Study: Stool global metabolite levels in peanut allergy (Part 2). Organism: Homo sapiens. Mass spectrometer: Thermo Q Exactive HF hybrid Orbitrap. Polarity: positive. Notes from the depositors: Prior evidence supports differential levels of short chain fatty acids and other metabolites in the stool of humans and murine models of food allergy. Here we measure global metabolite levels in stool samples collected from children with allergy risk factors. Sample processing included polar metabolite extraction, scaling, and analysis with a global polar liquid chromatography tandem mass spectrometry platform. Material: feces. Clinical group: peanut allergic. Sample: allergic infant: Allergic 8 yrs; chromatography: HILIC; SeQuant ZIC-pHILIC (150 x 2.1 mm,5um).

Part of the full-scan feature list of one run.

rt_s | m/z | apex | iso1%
654 | 280.0863 | 1.8e5 | -
654 | 107.0659 | 1.7e5 | -
654 | 263.1250 | 1.7e5 | -
654 | 300.1303 | 1.7e5 | -
654 | 375.2217 | 1.6e5 | -
654 | 144.0661 | 1.5e5 | -
654 | 184.0611 | 1.4e5 | -
654 | 161.0927 | 1.3e5 | -
654 | 124.0729 | 1.2e5 | -
654 | 146.9808 | 1.2e5 | -
656 | 164.0851 | 3.8e5 | -
656 | 121.0630 | 2.3e5 | -
656 | 214.0700 | 1.7e5 | -
656 | 255.1352 | 1.5e5 | -
656 | 375.2260 | 1.4e5 | -
656 | 120.1137 | 1.1e5 | -
657 | 120.0424 | 7.3e5 | 4
657 | 226.0699 | 5.0e5 | 17
657 | 266.1220 | 2.7e5 | -
657 | 288.1061 | 2.1e5 | -
657 | 186.0764 | 1.7e5 | -
657 | 123.0409 | 1.7e5 | -
657 | 190.1194 | 1.7e5 | -
657 | 166.0867 | 1.1e5 | -
657 | 349.1085 | 1.1e5 | -
659 | 245.1122 | 6.7e5 | 11
659 | 142.0797 | 3.9e5 | -
659 | 120.0903 | 2.8e5 | -
659 | 301.1521 | 2.1e5 | 11
659 | 192.0874 | 1.9e5 | -
659 | 138.6000 | 1.5e5 | -
659 | 280.0832 | 1.1e5 | -
660 | 118.0797 | 7.2e5 | -
660 | 226.0717 | 5.7e5 | 15
660 | 164.0853 | 5.0e5 | -
660 | 157.0742 | 3.6e5 | -
660 | 202.0718 | 3.6e5 | -
660 | 178.0715 | 3.6e5 | -
660 | 202.1080 | 2.7e5 | -
660 | 190.1183 | 1.9e5 | -
